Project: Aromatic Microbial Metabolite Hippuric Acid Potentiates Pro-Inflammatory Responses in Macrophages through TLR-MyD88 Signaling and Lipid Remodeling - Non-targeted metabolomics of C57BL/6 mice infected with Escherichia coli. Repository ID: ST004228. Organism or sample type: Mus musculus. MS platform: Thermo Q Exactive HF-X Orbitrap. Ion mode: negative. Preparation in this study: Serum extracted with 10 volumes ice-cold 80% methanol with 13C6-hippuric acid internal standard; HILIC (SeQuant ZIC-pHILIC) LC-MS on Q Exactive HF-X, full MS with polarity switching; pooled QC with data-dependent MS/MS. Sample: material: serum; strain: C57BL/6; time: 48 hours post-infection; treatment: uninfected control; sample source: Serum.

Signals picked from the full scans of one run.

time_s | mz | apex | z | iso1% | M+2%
416 | 322.9885 | 5.1e5 | - | - | -
416 | 137.0355 | 3.4e5 | - | - | -
417 | 294.9935 | 1.5e6 | - | - | -
417 | 445.6996 | 4.7e5 | 2 | 49 | -
417 | 177.0405 | 4.4e5 | - | - | -
417 | 213.0173 | 3.6e5 | - | - | -
418 | 147.0299 | 1.2e6 | - | - | -
418 | 130.9572 | 1.2e6 | - | - | -
418 | 300.0396 | 8.4e5 | - | - | -
418 | 217.1082 | 7.1e5 | - | - | -
418 | 174.9566 | 7.0e5 | - | - | -
418 | 324.9865 | 5.8e5 | - | - | -
418 | 203.0872 | 2.7e5 | - | - | -
419 | 237.1246 | 3.0e6 | - | - | -
419 | 153.0305 | 2.1e6 | - | - | -
419 | 230.1034 | 8.1e5 | - | - | -
419 | 397.0655 | 6.0e5 | 1 | 22 | -
419 | 326.9612 | 3.8e5 | - | - | -
419 | 96.9769 | 3.4e5 | - | - | -
419 | 364.0840 | 3.2e5 | - | - | -
419 | 299.1361 | 3.0e5 | - | - | -
419 | 433.1143 | 2.4e5 | - | - | -
421 | 210.9317 | 4.3e6 | - | - | -
421 | 256.0595 | 2.9e6 | 1 | 9 | 33
421 | 142.0661 | 5.9e5 | - | - | -
421 | 203.0877 | 4.3e5 | - | - | -
421 | 155.0462 | 3.8e5 | - | - | -
421 | 78.9590 | 2.8e5 | - | - | -
422 | 173.0568 | 3.9e6 | 1 | 8 | -
422 | 92.9280 | 1.2e6 | - | - | -
422 | 201.0537 | 5.4e5 | - | - | -
422 | 242.1036 | 4.5e5 | - | - | -
422 | 495.1197 | 2.7e5 | - | - | -
423 | 128.0353 | 2.0e6 | - | - | -
423 | 146.0822 | 2.0e6 | - | - | -
423 | 153.0305 | 1.7e6 | - | - | -
423 | 197.0820 | 1.1e6 | 1 | 12 | -
423 | 76.9700 | 9.2e5 | - | - | -
423 | 212.0023 | 7.8e5 | - | - | -
423 | 348.0873 | 5.2e5 | - | - | -
